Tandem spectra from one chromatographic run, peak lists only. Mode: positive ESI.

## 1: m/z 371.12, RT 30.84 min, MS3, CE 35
#peak_mz;Int.
132.0026;4
212.0007;5
222.9493;5
240.0067;100
302.1169;3
325.1183;3
352.7574;5
353.5598;12
354.2082;13

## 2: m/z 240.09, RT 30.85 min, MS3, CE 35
#peak_mz;Int.
129.0363;26
162.2644;13
212.0100;73
223.0976;100

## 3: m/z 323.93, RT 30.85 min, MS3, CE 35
#peak_mz;Int.
274.6416;3
308.6931;100
314.5068;24
315.7923;4
317.9526;5

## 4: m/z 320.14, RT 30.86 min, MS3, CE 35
#peak_mz;Int.
128.0371;6
165.7580;4
276.9567;35
287.3665;6
289.1733;3
303.0569;25
308.7774;100
310.2777;3

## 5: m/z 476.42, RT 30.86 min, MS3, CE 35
#peak_mz;Int.
210.3079;29
216.2485;41
259.1661;25
353.3403;100
407.4200;22
432.3252;67
441.4862;73
442.3949;78
459.6987;80

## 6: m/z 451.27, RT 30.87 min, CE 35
#peak_mz;Int.
140.1337;2
157.0325;5
261.1168;4
275.1424;11
292.2310;6
295.3163;5
303.2274;11
320.2773;49
321.1418;10
338.3496;80
415.3363;11
416.0420;3
417.4521;3
426.8701;3
434.3764;100
435.3660;5
442.4883;3

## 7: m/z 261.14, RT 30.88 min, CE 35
#peak_mz;Int.
85.9886;10
129.1184;5
131.9980;100
147.9577;3
198.0282;7
215.0735;4
219.9120;2
242.0960;2
243.1066;34
244.2020;47
251.9462;7

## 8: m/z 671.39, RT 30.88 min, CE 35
#peak_mz;Int.
198.0479;3
211.9267;5
226.1670;18
244.2701;29
249.2833;4
255.2554;20
267.3021;10
272.2112;49
281.2896;3
283.3177;16
300.1542;53
336.3296;8
354.3751;58
355.2117;100
372.4460;17
383.1296;7
411.4343;20
428.2357;92
541.2542;10
619.3220;3
636.6568;16
654.5717;64

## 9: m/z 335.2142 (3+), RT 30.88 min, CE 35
#peak_mz;Int.
132.0507;4
280.2932;4
282.3330;4
285.9767;9
291.6665;6
308.7390;6
314.3372;11
317.9381;3
320.0452;13
324.0154;100
325.9046;2
428.4268;37
429.1649;7
437.0862;68
438.3065;2
445.9090;3

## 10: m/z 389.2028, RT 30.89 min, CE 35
#peak_mz;Int.
240.0864;26
242.1328;3
243.1142;5
258.0900;5
260.2389;11
276.2526;3
353.0842;4
354.1901;2
371.1578;100
377.3213;2

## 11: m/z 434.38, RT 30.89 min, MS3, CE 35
#peak_mz;Int.
139.9810;2
260.2080;8
275.2173;100
286.1947;3
303.1534;35
321.2069;95
322.2699;3
337.3996;5

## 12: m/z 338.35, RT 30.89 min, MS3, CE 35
#peak_mz;Int.
157.0705;4
175.2900;14
206.1810;8
207.0275;3
233.3203;2
261.2600;2
278.2586;3
279.2387;20
304.1887;10
320.3202;20
321.1851;100

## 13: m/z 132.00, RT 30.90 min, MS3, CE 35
#peak_mz;Int.
85.9402;100

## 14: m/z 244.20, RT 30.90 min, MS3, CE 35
#peak_mz;Int.
86.0681;2
198.1493;100
216.0286;10

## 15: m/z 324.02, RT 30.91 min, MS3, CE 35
#peak_mz;Int.
266.7496;5
271.1776;2
308.6370;100
312.3573;3
314.4350;17
315.8707;7
317.9058;2

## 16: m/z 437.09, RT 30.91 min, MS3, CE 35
#peak_mz;Int.
129.1390;4
330.2058;16
347.2001;5
371.4820;9
378.9073;9
387.4951;3
402.4259;5
406.1912;3
413.3771;4
415.0357;2
419.2884;15
420.4151;7
428.2339;100
428.9779;54

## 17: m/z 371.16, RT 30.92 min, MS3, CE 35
#peak_mz;Int.
212.2386;4
223.0883;3
240.1509;100
353.0761;13
354.2303;9

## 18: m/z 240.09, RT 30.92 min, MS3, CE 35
#peak_mz;Int.
128.8730;61
195.1000;6
211.9980;21
223.1405;100

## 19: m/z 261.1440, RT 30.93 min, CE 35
#peak_mz;Int.
86.0475;15
129.0222;2
132.0619;100
198.0892;7
215.0992;2
243.0447;30
244.2177;38
252.0299;2
252.8412;3

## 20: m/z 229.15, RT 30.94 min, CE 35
#peak_mz;Int.
69.9722;4
86.0446;4
115.8943;100
182.9562;4
211.1369;5

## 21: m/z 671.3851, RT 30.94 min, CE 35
#peak_mz;Int.
208.2107;3
226.1877;7
244.1242;41
272.1968;40
283.2542;7
300.1456;40
317.0718;4
354.3255;17
355.3729;53
372.1506;10
394.3684;5
395.3391;8
411.2577;10
428.3266;100
443.2559;5
496.1076;4
513.6102;6
573.6218;6
583.8075;6
591.0639;5
653.2657;22
654.5590;39

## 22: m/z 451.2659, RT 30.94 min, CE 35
#peak_mz;Int.
157.1111;12
217.0673;3
233.1153;9
261.2618;4
275.1764;18
292.2740;12
295.3629;4
303.2765;16
320.1501;43
321.2499;23
322.1490;3
335.9770;4
338.3003;49
386.9167;3
392.2441;3
393.7814;10
415.4370;16
416.7674;3
419.3116;5
433.1926;9
434.3381;100
435.4940;6

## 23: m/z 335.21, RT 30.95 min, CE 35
#peak_mz;Int.
132.0012;9
280.2613;5
286.0640;7
311.9807;2
315.8053;2
320.0719;13
323.9961;100
325.3546;4
327.0787;3

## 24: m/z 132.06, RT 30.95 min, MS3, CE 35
#peak_mz;Int.
85.9662;100

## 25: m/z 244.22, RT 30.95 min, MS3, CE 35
#peak_mz;Int.
101.9965;4
130.1246;12
169.1688;2
198.0339;100
198.6460;2
216.1629;10

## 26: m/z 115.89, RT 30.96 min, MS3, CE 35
#peak_mz;Int.
69.8813;100

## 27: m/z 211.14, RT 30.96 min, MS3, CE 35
#peak_mz;Int.
155.2921;6
183.0277;100

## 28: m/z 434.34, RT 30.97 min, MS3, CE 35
#peak_mz;Int.
222.8705;5
260.2177;52
275.2778;100
278.3447;4
286.5092;21
303.2590;41
320.6387;53
321.3676;53
417.3582;6

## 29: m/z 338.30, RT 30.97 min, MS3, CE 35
#peak_mz;Int.
140.1178;16
157.3785;11
302.7650;12
320.0111;26
321.2875;100

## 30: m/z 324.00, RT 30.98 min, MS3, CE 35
#peak_mz;Int.
242.9816;8
303.2998;3
308.7321;100
309.5116;4
314.4333;16
315.4879;15
317.8079;10

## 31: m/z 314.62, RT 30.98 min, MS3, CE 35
#peak_mz;Int.
128.8526;4
302.8750;8
308.7531;100

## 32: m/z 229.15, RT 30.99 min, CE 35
#peak_mz;Int.
69.9412;5
85.9682;3
116.0220;100
183.0289;2
211.1109;6

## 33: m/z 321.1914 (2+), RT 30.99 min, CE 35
#peak_mz;Int.
263.0918;21
289.7758;3
298.3564;6
303.9294;3
312.7601;100
361.3156;3
362.3956;6
379.2987;24
380.3303;2
494.4140;3
513.3519;5

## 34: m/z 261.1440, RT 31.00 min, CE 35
#peak_mz;Int.
85.9720;14
128.9963;2
131.9467;100
198.0353;6
215.0818;2
243.0627;23
244.1093;45

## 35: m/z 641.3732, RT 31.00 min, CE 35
#peak_mz;Int.
221.2037;8
224.2665;5
235.1640;9
251.2232;6
263.0359;7
343.2621;7
351.3560;4
361.3949;50
362.3406;9
364.1823;24
379.3229;100
382.2858;29
400.2219;36
441.4150;2
458.4576;4
476.3225;5
494.4778;3
513.3566;9
523.3674;7
527.3391;4
605.5089;3
623.3582;17

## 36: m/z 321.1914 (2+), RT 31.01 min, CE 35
#peak_mz;Int.
263.1259;17
264.2466;4
289.9557;3
298.4952;6
312.8664;100
361.3607;3
362.3824;6
379.3322;22
380.2419;7
494.4239;3
513.2833;3

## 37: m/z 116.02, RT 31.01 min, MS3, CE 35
#peak_mz;Int.
69.9464;100

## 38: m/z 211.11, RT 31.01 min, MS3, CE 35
#peak_mz;Int.
183.1530;100
193.0244;5

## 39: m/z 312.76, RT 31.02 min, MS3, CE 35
#peak_mz;Int.
109.9868;7
120.0386;7
137.8051;6
239.2040;10
251.1649;3
263.1714;100
264.2501;5
279.1786;10
289.7130;49
290.4212;4
298.3074;15
303.5463;11

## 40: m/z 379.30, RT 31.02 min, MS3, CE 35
#peak_mz;Int.
221.1083;15
224.1643;4
231.2394;7
242.0951;3
248.2229;2
251.0776;5
279.0796;2
343.3383;8
351.3968;9
361.2993;100
362.3384;28

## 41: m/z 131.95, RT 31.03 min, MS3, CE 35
#peak_mz;Int.
85.9034;100

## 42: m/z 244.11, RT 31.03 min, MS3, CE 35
#peak_mz;Int.
130.0182;5
198.0651;100
215.9819;12

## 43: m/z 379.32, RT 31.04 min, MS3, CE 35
#peak_mz;Int.
221.1022;27
224.2190;9
225.2556;4
231.2112;2
242.1766;8
251.2152;10
279.1597;2
318.4246;2
343.4171;3
344.4406;5
351.2950;11
361.3485;100
362.3419;20

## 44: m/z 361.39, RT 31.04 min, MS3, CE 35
#peak_mz;Int.
111.1311;2
233.2088;28
316.3897;4
326.6683;3
333.2392;3
343.3169;100
344.3337;21

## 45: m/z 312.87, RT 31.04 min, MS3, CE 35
#peak_mz;Int.
109.9149;9
120.0659;8
137.8681;5
239.2633;13
251.0215;3
263.1188;100
264.2122;14
279.1548;8
289.8417;59
298.2674;9
298.9014;5
303.6609;7
304.3038;3

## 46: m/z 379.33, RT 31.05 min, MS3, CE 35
#peak_mz;Int.
221.1608;26
224.2218;5
231.2712;7
242.3400;4
251.2050;12
279.0870;4
343.3136;6
351.3710;12
361.3201;100
362.2734;25

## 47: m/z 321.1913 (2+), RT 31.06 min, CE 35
#peak_mz;Int.
263.1442;24
289.6838;3
298.2644;5
312.8112;100
361.4710;4
362.3045;5
379.2868;26
380.4173;3
477.3849;2
494.4477;5
513.4255;3

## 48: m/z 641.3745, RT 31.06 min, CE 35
#peak_mz;Int.
221.2051;5
224.1774;3
235.1930;7
251.0943;6
263.1891;6
343.3196;9
351.3177;4
361.3115;41
362.3632;7
364.3139;22
379.2681;100
382.2843;31
400.2854;22
476.3405;3
513.3789;8
523.4880;5
606.3312;2
623.5027;8
624.5638;3

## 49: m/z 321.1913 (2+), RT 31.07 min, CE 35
#peak_mz;Int.
263.2206;20
264.2012;3
289.9553;3
298.4034;5
312.8876;100
361.2602;3
362.2693;5
379.2911;20
380.3317;4
494.4099;3
513.3181;3

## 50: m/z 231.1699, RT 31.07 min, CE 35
#peak_mz;Int.
71.9106;4
85.9001;100
117.9834;14
132.0101;3
185.0912;79
202.8471;3
213.0225;73

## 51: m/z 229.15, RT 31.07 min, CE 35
#peak_mz;Int.
86.0001;4
115.9061;100
183.0798;3
211.0280;3

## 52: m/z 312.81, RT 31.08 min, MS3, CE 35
#peak_mz;Int.
109.9564;5
120.0148;4
137.9740;7
239.2119;12
263.1321;100
264.2323;8
279.1393;11
289.7242;48
290.3375;5
298.2733;13
303.8734;16

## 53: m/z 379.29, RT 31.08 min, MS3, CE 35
#peak_mz;Int.
221.1235;31
224.2032;10
231.1436;8
242.0779;8
251.1485;14
279.2327;6
343.3746;4
344.1914;8
351.3188;13
361.3475;100
362.3377;40

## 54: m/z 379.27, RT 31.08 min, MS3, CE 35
#peak_mz;Int.
221.2013;33
224.1618;7
225.1625;3
231.1078;3
242.2311;7
251.3383;4
279.1758;2
334.3452;2
343.3141;5
344.2028;2
351.4378;10
361.2799;100
362.4094;27

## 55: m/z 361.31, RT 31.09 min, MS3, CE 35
#peak_mz;Int.
224.3161;4
233.2086;53
276.1991;5
316.1572;2
326.4648;3
343.2800;100
344.2740;25

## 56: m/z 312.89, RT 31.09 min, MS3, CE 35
#peak_mz;Int.
109.9705;8
120.0778;4
137.8619;7
165.9864;3
239.3225;11
263.1315;100
264.2099;18
279.0963;4
289.6958;35
290.3643;20
298.2741;15
303.6833;4
304.3409;5

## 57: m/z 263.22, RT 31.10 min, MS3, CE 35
#peak_mz;Int.
115.7571;5
119.9437;9
166.0182;23
217.1909;100
245.0387;57

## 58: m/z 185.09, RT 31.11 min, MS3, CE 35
#peak_mz;Int.
72.0341;27
85.9748;100
100.0552;6
156.7852;7
168.3281;3

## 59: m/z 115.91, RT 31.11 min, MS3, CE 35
#peak_mz;Int.
69.9777;100

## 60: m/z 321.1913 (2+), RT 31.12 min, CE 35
#peak_mz;Int.
263.1534;23
289.6736;2
298.3511;6
312.7768;100
361.3697;3
362.3499;6
379.3120;26
380.2233;2
477.3570;2
494.3529;4
513.3954;4

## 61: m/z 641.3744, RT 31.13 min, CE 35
#peak_mz;Int.
221.1910;6
233.1531;2
235.2242;5
251.1341;4
263.1687;6
343.3531;5
344.4090;3
351.3682;4
361.3441;38
362.3843;7
364.3387;20
379.3468;100
382.2347;30
400.2703;22
476.5364;2
513.3752;6
523.3186;5
606.4152;3
623.4992;6
624.3272;2

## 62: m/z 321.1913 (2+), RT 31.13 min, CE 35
#peak_mz;Int.
263.1329;19
264.1368;3
289.9297;2
298.2620;6
312.8467;100
313.7853;2
361.3655;3
362.3190;5
379.2730;17
380.3678;4
494.3714;3
513.3474;2

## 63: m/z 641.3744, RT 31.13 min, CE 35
#peak_mz;Int.
221.1516;5
233.2203;4
235.2341;9
251.1210;6
263.0948;5
344.3120;5
345.4160;4
351.2762;4
361.3177;38
362.3128;28
364.2865;10
365.2195;9
379.3134;100
380.2950;46
382.3084;27
383.3513;13
400.3281;22
401.3110;12
513.3253;6
524.1072;5
623.4449;7
624.5375;7

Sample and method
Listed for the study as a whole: food metagenome, blank sample
Instrument: LTQ-FT (Thermo Fisher Scientific)
This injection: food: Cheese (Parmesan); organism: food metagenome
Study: Untargeted metabolome analysis of foods using LC-MS (1)
